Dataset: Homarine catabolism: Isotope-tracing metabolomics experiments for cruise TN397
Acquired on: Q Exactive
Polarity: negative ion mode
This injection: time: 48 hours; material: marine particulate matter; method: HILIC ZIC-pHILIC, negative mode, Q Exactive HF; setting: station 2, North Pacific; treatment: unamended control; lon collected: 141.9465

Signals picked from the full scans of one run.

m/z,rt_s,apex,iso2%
371.231,110,7.6e4,-
187.133,110,6.1e4,-
211.097,110,4.5e4,-
364.188,110,4.3e4,-
224.985,112,2.0e5,-
199.007,112,8.9e4,-
114.935,112,7.0e4,-
137.024,112,2.4e5,-
247.112,112,1.2e5,-
68.024,112,5.8e4,-
107.049,113,8.8e4,-
111.044,113,5.5e4,-
66.017,113,4.7e4,-
179.034,114,8.8e4,-
61.004,115,1.0e5,-
165.019,115,8.3e4,-
215.140,116,1.6e5,-
305.125,116,1.1e5,-
120.045,116,5.8e4,-
163.039,117,1.3e5,-
318.150,117,5.6e4,-
98.955,118,3.3e5,-
164.035,118,2.3e5,-
138.019,118,1.5e5,-
101.035,118,6.9e4,-
401.241,118,6.2e4,-
141.091,118,5.3e4,-
111.008,118,5.0e4,-
188.057,118,5.0e4,-
108.039,119,7.7e4,-
146.024,119,4.7e4,-
144.056,120,2.0e5,-
190.073,120,1.2e5,-
357.215,120,9.1e4,-
327.135,120,9.0e4,-
170.996,120,6.1e4,-
121.059,120,5.7e4,-
176.057,120,5.3e4,-
147.056,120,5.2e4,-
96.044,120,4.8e4,-
176.093,120,4.3e4,-
131.070,121,2.4e5,-
183.102,121,1.1e5,-
61.027,121,1.1e5,-
137.046,121,8.9e4,-
401.159,121,7.6e4,-
125.071,121,7.2e4,-
149.082,121,6.8e4,-
219.052,121,6.3e4,-
179.057,121,6.0e4,-
137.054,121,5.8e4,-
213.043,121,5.6e4,-
146.046,121,5.6e4,-
203.093,121,5.4e4,-
117.928,121,4.4e4,-
155.071,122,8.4e4,-
139.003,122,6.9e4,-
113.060,122,1.0e5,-
204.089,122,6.7e4,-
261.125,122,5.5e4,-
173.118,123,2.3e5,-
109.065,123,7.9e4,-
248.766,123,6.1e4,-
245.103,124,1.6e5,-
80.024,124,5.2e4,-
227.140,125,2.1e5,-
286.177,125,6.5e4,-
61.001,126,2.9e5,-
293.151,126,2.2e5,-
336.328,126,6.5e4,-
141.019,126,6.2e4,-
192.043,126,4.5e4,-
105.055,127,7.2e4,-
227.057,127,5.3e4,-
193.108,128,2.3e5,-
249.178,128,6.0e4,-
123.899,128,4.3e4,-
157.051,129,3.6e5,-
76.987,129,3.3e5,-
183.067,129,8.4e4,-
169.051,129,8.0e4,-
112.051,129,7.5e4,-
146.054,129,7.2e4,-
218.105,129,6.1e4,-
212.236,129,5.6e4,-
407.156,129,5.0e4,-
229.084,129,4.5e4,-
150.066,130,3.5e5,-
90.009,130,3.3e5,-
138.066,130,2.6e5,-
173.083,130,1.9e5,-
149.046,130,1.6e5,-
191.093,130,9.8e4,-
156.056,130,8.2e4,-
175.002,130,8.1e4,-
158.072,130,7.6e4,-
117.045,130,7.4e4,-
174.067,130,7.2e4,-
211.074,130,5.9e4,-
187.073,130,5.9e4,-
228.089,130,5.5e4,-
237.089,130,4.3e4,-
226.946,130,4.1e4,-
107.024,131,3.1e5,-
135.067,131,2.2e5,-
119.060,131,1.6e5,-
98.035,131,1.5e5,-
138.030,131,1.4e5,-
137.035,131,1.3e5,-
84.044,131,1.1e5,-
164.082,131,1.1e5,-
164.899,131,1.0e5,-
216.089,131,9.3e4,-
188.057,131,8.3e4,-
283.119,131,7.8e4,-
94.004,131,7.6e4,-
119.035,131,6.7e4,-
176.082,131,6.0e4,-
150.030,131,5.8e4,-
203.093,131,5.6e4,-
189.089,131,5.5e4,-
110.071,131,5.4e4,-
96.044,131,4.9e4,-
123.031,131,4.6e4,-
162.902,132,1.8e5,-
214.080,132,9.5e4,-
192.066,132,9.2e4,-
241.072,132,7.6e4,-
261.135,132,7.2e4,-
247.119,132,7.0e4,-
215.118,132,6.4e4,-
238.128,132,5.5e4,-
235.109,133,2.7e5,-
284.268,133,1.2e5,-
179.011,133,1.0e5,-
164.046,133,7.7e4,-
74.990,133,2.6e5,-
108.019,133,2.1e5,-
104.024,133,1.5e5,-
93.018,133,1.4e5,-
201.077,133,1.3e5,-
117.019,133,8.6e4,-
93.045,133,7.3e4,-
134.059,133,6.0e4,-
80.024,133,5.9e4,-
113.060,133,5.3e4,-
164.065,133,5.0e4,-
259.082,133,4.6e4,-
93.000,134,3.7e5,-
92.021,134,2.3e5,-
76.003,134,1.2e5,-
169.086,134,1.1e5,-
152.046,134,9.4e4,-
155.035,134,8.1e4,-
121.059,134,6.2e4,-
68.024,134,4.7e4,-
179.057,134,4.2e4,-
199.061,135,1.7e5,-
241.120,135,6.7e4,-
158.082,136,1.8e5,-
141.055,136,1.2e5,-
128.083,136,1.2e5,-
373.210,136,1.1e5,-
143.071,136,1.1e5,-
272.162,136,1.0e5,-
213.124,136,8.9e4,-
343.199,136,8.4e4,-
156.996,136,6.7e4,-
108.044,136,5.6e4,-
125.060,136,4.5e4,-
191.057,136,4.3e4,-
197.082,136,4.2e4,-
129.055,137,3.0e5,-
187.061,137,2.8e5,-
117.055,137,2.7e5,-
221.093,137,2.5e5,-
208.110,137,2.4e5,-
111.008,137,2.3e5,-
302.172,137,1.7e5,-
173.045,137,1.7e5,-
157.086,137,1.6e5,-
279.135,137,1.5e5,-
99.044,137,1.5e5,-
265.120,137,1.3e5,-
292.131,137,1.2e5,-
329.184,137,1.2e5,-
314.085,137,9.0e4,-
97.028,137,7.8e4,-
113.023,137,7.5e4,-
111.044,137,7.3e4,-
125.023,137,7.1e4,-
263.649,137,6.3e4,-
444.247,137,5.5e4,-
414.236,137,4.7e4,-
258.146,138,3.3e5,-
217.119,138,3.2e5,-
119.016,138,2.8e5,-
357.062,138,2.7e5,-
219.081,138,2.0e5,-
99.008,138,1.6e5,-
